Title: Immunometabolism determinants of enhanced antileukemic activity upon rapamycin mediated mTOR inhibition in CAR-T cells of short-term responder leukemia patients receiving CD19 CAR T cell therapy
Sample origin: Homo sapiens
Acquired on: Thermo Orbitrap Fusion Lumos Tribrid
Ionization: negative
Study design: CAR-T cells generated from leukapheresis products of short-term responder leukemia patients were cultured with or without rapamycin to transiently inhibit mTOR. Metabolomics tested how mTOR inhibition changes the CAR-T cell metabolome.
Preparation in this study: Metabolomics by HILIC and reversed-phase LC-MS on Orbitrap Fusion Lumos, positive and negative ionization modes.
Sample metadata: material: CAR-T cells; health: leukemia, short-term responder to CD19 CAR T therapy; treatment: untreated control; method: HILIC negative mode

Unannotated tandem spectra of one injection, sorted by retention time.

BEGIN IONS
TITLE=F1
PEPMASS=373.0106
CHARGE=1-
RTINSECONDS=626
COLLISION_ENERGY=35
59.014 71
127.001 100
141.017 74
209.004 4
END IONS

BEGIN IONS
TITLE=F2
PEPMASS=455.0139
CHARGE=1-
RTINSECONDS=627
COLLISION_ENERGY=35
59.014 45
127.001 100
141.017 96
209.004 11
223.020 7
291.007 5
END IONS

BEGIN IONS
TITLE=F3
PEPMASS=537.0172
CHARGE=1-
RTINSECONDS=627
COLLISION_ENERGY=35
127.001 81
141.017 100
142.020 2
209.004 14
223.020 11
291.007 21
305.023 10
373.010 2
END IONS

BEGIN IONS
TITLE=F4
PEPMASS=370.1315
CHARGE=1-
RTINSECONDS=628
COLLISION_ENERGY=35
59.014 14
124.001 3
124.122 100
141.017 8
206.125 41
END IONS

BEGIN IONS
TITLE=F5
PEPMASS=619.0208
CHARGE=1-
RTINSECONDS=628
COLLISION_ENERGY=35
127.001 63
141.017 100
209.004 10
223.020 12
291.007 24
305.023 16
373.010 10
387.025 4
END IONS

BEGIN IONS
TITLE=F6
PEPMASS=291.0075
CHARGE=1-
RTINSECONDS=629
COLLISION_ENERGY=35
59.014 100
60.017 35
121.050 2
127.001 58
128.004 39
141.017 21
142.020 23
156.128 2
END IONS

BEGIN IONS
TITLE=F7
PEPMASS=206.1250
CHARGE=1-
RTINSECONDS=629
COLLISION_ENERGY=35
41.998 8
59.014 9
124.122 100
END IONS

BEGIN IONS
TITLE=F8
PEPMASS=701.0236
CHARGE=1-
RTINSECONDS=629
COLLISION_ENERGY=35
127.001 54
141.017 100
209.004 11
223.020 14
291.007 21
305.023 19
373.010 17
387.025 10
455.013 3
END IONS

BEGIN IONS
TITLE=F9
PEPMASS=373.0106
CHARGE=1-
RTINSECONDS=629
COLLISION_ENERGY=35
59.014 81
60.017 20
127.001 100
128.004 39
129.005 4
141.017 53
142.020 35
143.021 3
209.004 2
210.008 2
228.069 2
271.969 2
340.768 2
END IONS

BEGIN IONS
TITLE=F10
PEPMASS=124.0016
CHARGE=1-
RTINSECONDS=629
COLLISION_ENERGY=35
41.998 100
59.014 3
END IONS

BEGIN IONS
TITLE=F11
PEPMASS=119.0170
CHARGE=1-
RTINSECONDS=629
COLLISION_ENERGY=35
59.014 100
END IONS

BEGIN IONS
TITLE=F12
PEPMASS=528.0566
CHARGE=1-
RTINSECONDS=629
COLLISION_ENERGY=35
68.015 7
71.005 8
83.093 8
116.972 69
118.969 100
141.017 27
206.126 7
282.974 20
END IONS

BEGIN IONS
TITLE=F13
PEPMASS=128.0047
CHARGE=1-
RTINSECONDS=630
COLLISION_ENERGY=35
44.998 66
45.993 100
46.001 34
59.014 24
60.017 30
END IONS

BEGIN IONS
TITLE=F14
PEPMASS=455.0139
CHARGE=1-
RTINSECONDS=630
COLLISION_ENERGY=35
59.014 50
60.017 11
127.001 100
128.004 33
129.005 3
141.017 90
142.020 41
143.021 4
209.004 6
210.007 6
223.019 4
224.023 4
291.007 2
292.011 5
306.025 2
END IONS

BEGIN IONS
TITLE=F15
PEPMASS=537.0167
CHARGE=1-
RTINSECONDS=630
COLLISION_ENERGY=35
60.017 4
127.001 81
128.004 19
141.017 100
142.020 34
143.021 5
209.004 12
210.007 6
223.020 9
224.023 6
291.007 13
292.010 12
305.022 5
306.026 8
END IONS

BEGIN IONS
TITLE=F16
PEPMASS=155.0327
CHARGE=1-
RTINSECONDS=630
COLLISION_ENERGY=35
59.014 100
73.029 23
END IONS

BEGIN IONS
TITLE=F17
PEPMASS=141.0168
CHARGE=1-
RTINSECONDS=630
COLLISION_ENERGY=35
59.014 100
END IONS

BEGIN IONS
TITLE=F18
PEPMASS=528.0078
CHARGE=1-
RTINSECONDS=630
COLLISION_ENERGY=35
109.978 9
112.023 10
112.954 9
116.972 94
118.969 100
141.017 25
141.814 10
153.153 11
157.022 9
196.199 11
223.019 11
226.253 10
255.323 11
282.975 23
428.134 13
522.817 11
END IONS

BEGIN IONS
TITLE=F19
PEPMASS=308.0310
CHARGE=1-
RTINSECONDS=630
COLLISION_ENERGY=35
59.014 100
60.017 31
61.018 32
61.988 12
62.021 11
141.017 26
142.020 26
143.021 26
144.024 25
149.902 5
236.868 4
END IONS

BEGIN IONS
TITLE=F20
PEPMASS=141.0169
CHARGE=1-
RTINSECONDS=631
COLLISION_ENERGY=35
59.014 99
60.017 100
END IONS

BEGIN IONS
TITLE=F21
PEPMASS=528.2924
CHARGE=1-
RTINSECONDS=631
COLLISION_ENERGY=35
68.934 6
116.972 35
118.969 100
133.011 5
141.016 26
196.042 6
200.972 11
201.025 8
282.975 12
283.030 6
347.142 6
373.910 7
402.868 6
524.206 6
END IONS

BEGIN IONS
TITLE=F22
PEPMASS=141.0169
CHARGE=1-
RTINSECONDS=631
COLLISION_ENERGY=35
59.014 100
60.017 10
61.018 98
END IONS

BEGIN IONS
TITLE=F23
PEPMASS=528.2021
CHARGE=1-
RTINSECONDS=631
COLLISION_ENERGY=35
99.943 7
116.972 65
118.969 100
141.017 45
162.155 8
200.247 8
200.972 13
201.025 9
217.876 8
282.974 15
423.503 7
517.203 8
END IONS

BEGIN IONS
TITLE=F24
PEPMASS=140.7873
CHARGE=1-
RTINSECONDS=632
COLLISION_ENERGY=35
59.014 100
END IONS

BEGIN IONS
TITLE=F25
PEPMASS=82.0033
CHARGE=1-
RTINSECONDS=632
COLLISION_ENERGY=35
41.014 100
42.051 29
63.049 35
71.992 37
END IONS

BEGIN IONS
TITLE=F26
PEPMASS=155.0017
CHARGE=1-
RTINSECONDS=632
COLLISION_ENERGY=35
59.014 100
73.029 14
END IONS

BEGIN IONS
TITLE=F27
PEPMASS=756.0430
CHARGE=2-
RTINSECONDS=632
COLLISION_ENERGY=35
141.017 100
142.020 3
223.019 21
305.023 38
306.026 3
387.025 30
388.028 2
469.028 15
551.031 10
633.033 6
715.036 2
END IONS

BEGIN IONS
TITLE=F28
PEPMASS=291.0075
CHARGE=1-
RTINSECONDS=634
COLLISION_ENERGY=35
59.014 100
127.001 77
141.017 35
END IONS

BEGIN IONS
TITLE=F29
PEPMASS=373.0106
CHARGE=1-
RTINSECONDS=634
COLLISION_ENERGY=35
59.014 70
127.001 100
141.017 76
209.004 4
END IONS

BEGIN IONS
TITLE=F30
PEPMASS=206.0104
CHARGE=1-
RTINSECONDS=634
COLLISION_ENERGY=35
79.957 54
124.007 100
124.122 5
END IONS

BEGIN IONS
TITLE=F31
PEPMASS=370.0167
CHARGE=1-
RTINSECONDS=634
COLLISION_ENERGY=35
59.014 4
79.957 2
124.007 100
124.122 3
206.010 13
END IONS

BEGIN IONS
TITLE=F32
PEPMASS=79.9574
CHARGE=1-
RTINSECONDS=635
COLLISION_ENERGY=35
62.500 5
75.472 4
79.957 100
END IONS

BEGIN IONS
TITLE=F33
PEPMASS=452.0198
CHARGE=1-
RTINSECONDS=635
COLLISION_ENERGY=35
59.014 4
124.007 100
124.122 2
141.017 7
206.010 42
206.125 2
END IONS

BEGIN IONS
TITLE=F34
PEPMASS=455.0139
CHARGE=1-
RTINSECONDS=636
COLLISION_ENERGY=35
59.014 48
127.001 99
141.017 100
209.004 10
223.020 7
291.007 6
END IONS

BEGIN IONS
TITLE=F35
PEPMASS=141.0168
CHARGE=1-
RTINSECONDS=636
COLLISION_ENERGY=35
59.014 100
END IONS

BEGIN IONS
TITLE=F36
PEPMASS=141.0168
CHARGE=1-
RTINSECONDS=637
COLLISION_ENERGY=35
59.014 99
60.017 100
END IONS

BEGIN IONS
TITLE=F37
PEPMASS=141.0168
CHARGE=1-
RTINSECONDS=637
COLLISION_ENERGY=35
59.014 100
60.017 11
61.018 94
END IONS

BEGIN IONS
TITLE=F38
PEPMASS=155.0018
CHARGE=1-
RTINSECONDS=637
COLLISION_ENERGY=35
59.014 100
73.029 5
END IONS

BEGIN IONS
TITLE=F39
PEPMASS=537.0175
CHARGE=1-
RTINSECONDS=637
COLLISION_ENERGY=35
127.001 76
141.017 100
142.020 2
209.004 12
223.020 10
291.007 17
305.023 8
373.010 2
END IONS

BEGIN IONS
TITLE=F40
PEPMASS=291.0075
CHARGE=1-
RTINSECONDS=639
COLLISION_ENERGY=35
59.014 100
127.001 75
141.017 38
END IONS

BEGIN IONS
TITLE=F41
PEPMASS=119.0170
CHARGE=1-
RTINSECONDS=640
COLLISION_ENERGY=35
59.014 14
61.018 13
77.054 100
102.027 4
END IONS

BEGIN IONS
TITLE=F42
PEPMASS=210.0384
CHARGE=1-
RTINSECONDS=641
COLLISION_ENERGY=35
128.035 100
END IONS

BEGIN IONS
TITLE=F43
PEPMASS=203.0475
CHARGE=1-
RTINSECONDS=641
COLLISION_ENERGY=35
77.054 100
102.027 7
121.044 75
END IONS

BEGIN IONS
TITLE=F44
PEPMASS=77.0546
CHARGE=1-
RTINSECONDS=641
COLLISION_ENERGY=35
50.728 2
59.014 100
77.054 60
END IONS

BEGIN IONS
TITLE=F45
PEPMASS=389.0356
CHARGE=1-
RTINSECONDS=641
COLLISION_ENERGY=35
59.014 6
141.017 3
143.026 100
225.029 69
307.032 5
END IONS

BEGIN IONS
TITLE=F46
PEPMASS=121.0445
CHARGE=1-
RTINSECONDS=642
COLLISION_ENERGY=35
77.054 34
78.058 100
103.031 5
END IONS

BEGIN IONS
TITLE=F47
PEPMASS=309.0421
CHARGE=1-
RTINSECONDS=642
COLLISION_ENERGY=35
77.054 6
123.003 3
141.013 3
143.026 100
240.048 4
309.042 11
END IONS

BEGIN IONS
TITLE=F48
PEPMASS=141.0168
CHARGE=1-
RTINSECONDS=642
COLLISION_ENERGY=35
59.014 100
END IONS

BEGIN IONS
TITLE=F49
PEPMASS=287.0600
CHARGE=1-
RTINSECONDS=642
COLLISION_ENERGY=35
59.014 5
77.054 37
102.027 4
121.044 100
143.026 4
END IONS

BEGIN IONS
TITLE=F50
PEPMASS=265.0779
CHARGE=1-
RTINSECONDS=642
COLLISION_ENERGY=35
77.054 43
102.027 4
121.044 100
END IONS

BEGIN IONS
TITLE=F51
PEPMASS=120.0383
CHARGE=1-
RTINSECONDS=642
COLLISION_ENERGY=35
59.014 96
60.017 100
76.048 29
120.038 2
END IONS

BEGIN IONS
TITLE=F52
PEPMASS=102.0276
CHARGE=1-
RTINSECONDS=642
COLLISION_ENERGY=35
41.998 100
59.014 6
END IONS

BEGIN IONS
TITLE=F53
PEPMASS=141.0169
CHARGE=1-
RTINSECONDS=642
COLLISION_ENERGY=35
59.014 100
60.017 98
END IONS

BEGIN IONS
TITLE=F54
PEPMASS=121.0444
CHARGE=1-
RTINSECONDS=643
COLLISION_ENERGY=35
40.063 2
66.908 2
77.054 100
78.058 9
79.059 94
79.957 3
104.031 6
END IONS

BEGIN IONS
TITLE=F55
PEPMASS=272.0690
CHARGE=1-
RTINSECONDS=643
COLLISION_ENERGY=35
77.054 41
102.027 4
121.044 100
128.035 8
END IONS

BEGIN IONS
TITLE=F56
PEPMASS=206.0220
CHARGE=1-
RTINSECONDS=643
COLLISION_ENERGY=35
61.988 49
77.054 100
102.027 8
121.044 86
124.122 5
END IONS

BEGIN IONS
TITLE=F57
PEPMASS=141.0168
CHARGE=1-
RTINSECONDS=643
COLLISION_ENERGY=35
44.998 2
59.014 96
60.017 8
61.018 100
77.054 6
END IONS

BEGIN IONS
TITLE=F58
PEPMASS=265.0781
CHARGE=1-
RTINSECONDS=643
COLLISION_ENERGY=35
77.054 24
78.058 13
79.957 4
103.031 2
121.044 47
122.047 41
128.035 100
150.023 2
END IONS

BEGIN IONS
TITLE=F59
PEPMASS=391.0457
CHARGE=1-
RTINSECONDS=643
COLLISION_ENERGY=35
53.926 2
77.054 4
87.869 2
123.003 3
143.026 100
144.029 3
145.030 3
156.859 2
171.089 2
227.034 3
240.048 15
260.142 2
283.062 3
307.029 10
309.041 75
331.855 2
END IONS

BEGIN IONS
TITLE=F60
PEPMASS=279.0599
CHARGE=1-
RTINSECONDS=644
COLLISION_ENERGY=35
128.035 100
END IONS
